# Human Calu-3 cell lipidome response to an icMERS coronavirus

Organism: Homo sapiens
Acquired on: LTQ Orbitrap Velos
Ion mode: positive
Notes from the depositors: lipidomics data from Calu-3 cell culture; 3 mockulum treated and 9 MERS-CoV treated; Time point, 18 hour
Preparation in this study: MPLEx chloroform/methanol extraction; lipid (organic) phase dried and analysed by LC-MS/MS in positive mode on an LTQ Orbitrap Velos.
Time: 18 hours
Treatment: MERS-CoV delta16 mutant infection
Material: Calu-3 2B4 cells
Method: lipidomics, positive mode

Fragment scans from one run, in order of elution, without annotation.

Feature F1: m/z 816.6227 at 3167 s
(183.9472,45);(629.6077,9);(630.6790,12);(631.5855,100);(675.7308,8);(718.5888,11);(757.6815,11);(758.6207,68);(798.7210,10);(799.6809,11)

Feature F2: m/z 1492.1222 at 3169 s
(732.6215,80);(733.6333,92);(734.6396,35);(746.6243,11);(747.6862,15);(758.6624,66);(759.6386,100);(760.6475,44);(772.6737,10);(773.7323,15)

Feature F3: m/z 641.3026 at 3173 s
(249.2741,4);(267.1920,73);(340.0117,30);(622.0175,2);(623.3831,17);(624.2847,100)

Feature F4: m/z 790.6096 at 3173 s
(183.9787,53);(524.3596,6);(591.5582,12);(603.5613,5);(604.6193,6);(605.5886,55);(649.6122,7);(692.4800,9);(731.6982,5);(732.5966,100)

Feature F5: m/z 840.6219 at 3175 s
(184.0496,2);(629.6401,4);(653.7177,9);(654.6108,15);(655.6410,100);(699.7250,6);(755.5353,2);(781.3654,5);(782.6422,51);(822.7421,4)

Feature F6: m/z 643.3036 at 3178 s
(249.2036,4);(267.2298,39);(268.2177,14);(269.2139,15);(339.9941,8);(341.0746,6);(342.0008,14);(624.9655,7);(625.7080,24);(626.3344,100)

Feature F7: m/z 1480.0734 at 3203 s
(720.6097,70);(721.7362,92);(722.6619,48);(735.8441,13);(758.7126,73);(759.6858,100);(760.7668,75);(773.8013,9);(774.8187,10);(1421.2358,9)

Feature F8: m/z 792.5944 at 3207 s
(183.9858,51);(605.6185,7);(606.6978,12);(607.6393,49);(649.6887,9);(650.6216,33);(651.5886,100)

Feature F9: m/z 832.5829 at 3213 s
(183.9587,54);(355.0247,7);(503.1008,2);(633.6884,2);(647.7237,3);(648.5493,3);(649.5045,15);(745.5527,3);(772.5043,17);(773.5294,100)

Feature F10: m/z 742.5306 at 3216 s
(95.0854,3);(146.9820,15);(184.0736,100);(313.2742,7);(314.2776,9);(315.2806,5);(537.4883,8);(559.4698,9);(601.5109,15);(683.4631,3)

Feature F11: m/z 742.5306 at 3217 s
(183.9625,11);(559.4970,3);(599.5602,9);(600.7804,17);(601.5660,100);(683.5155,27)

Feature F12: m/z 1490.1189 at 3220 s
(706.7427,3);(731.8640,3);(732.6625,93);(746.6414,13);(758.6421,100);(772.6947,12);(784.7811,3);(915.6837,7);(941.7795,5);(1431.0798,7)

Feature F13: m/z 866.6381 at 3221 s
(656.6678,17);(682.6828,53);(684.5491,19);(780.6444,12);(782.5198,12);(807.4661,16);(808.5354,44);(809.6881,100);(849.8245,27);(850.7615,11)

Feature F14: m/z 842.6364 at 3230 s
(183.9798,38);(464.3376,2);(631.7088,3);(655.6755,10);(656.6968,14);(657.6453,100);(782.6658,2);(783.6830,6);(784.6487,31);(824.8260,3)

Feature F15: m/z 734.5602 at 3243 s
(184.0483,100);(185.0215,21);(185.9826,11);(350.3233,1);(593.7283,1);(716.7448,1)

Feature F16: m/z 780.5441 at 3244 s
(124.9999,1);(146.9820,21);(184.0736,100);(465.2383,1);(575.5040,12);(597.4855,42);(721.4781,26);(780.5500,15)

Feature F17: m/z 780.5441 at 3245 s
(183.9742,15);(597.5243,17);(625.5840,1);(721.4967,100)

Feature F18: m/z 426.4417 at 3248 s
(259.2278,58);(297.3277,14);(300.3459,26);(324.3929,16);(353.2260,22);(366.3878,20);(367.2560,20);(390.3423,11);(408.3807,75);(409.4068,100)

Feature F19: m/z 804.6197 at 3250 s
(183.9665,2);(605.6107,100);(619.6963,2);(621.6367,2);(649.5847,22);(663.6417,1);(744.5084,1);(745.5236,15);(746.6111,20);(761.5790,3)

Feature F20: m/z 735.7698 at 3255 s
(184.0682,2);(350.2255,17);(361.2613,10);(364.3230,2);(368.3836,94);(369.3797,100);(376.2238,46);(378.3082,4);(387.2510,8);(718.5565,10)

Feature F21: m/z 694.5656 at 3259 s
(124.9998,2);(184.0735,100);(185.0771,26);(186.0779,11);(694.5602,2)

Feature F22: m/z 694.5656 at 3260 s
(184.0000,100);(184.9990,28);(186.0283,10)

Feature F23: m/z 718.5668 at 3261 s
(124.9999,1);(184.0736,100);(185.0771,17);(186.0779,4);(477.3172,1);(718.5703,6)

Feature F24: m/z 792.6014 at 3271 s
(184.0319,38);(185.0444,1);(605.7090,3);(606.6823,5);(607.6717,18);(651.6384,100)

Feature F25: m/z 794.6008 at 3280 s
(184.0238,100);(184.9809,18);(186.0101,3);(483.4485,1);(611.6706,11);(653.6761,2);(735.5909,62)

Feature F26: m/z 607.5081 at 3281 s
(261.2790,5);(265.2626,8);(266.3151,7);(267.2245,6);(277.3024,5);(279.2719,100);(291.3109,4);(309.2410,6);(551.3949,51);(589.6484,19)

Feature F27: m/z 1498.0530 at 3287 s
(706.7433,8);(716.7039,12);(731.8643,6);(732.6962,92);(746.6620,11);(766.6198,100);(780.7544,13);(782.6997,18);(792.7507,16);(1439.2070,13)

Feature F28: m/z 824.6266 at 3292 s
(183.9438,21);(625.6687,18);(627.6360,11);(639.6085,100);(718.9047,7);(742.6875,14);(765.6392,22);(766.6752,56);(781.5847,9);(806.7690,10)

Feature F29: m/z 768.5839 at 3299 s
(183.9899,100);(184.9801,19);(185.9696,5);(481.4190,2);(526.3413,4);(527.3610,7);(528.4376,3);(585.5423,4);(627.5844,10);(709.5112,24)

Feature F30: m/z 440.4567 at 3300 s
(328.3993,14);(347.2838,7);(354.0264,7);(356.4203,9);(382.3673,7);(384.3437,9);(405.3839,11);(422.4756,100);(423.4107,34);(440.4520,88)
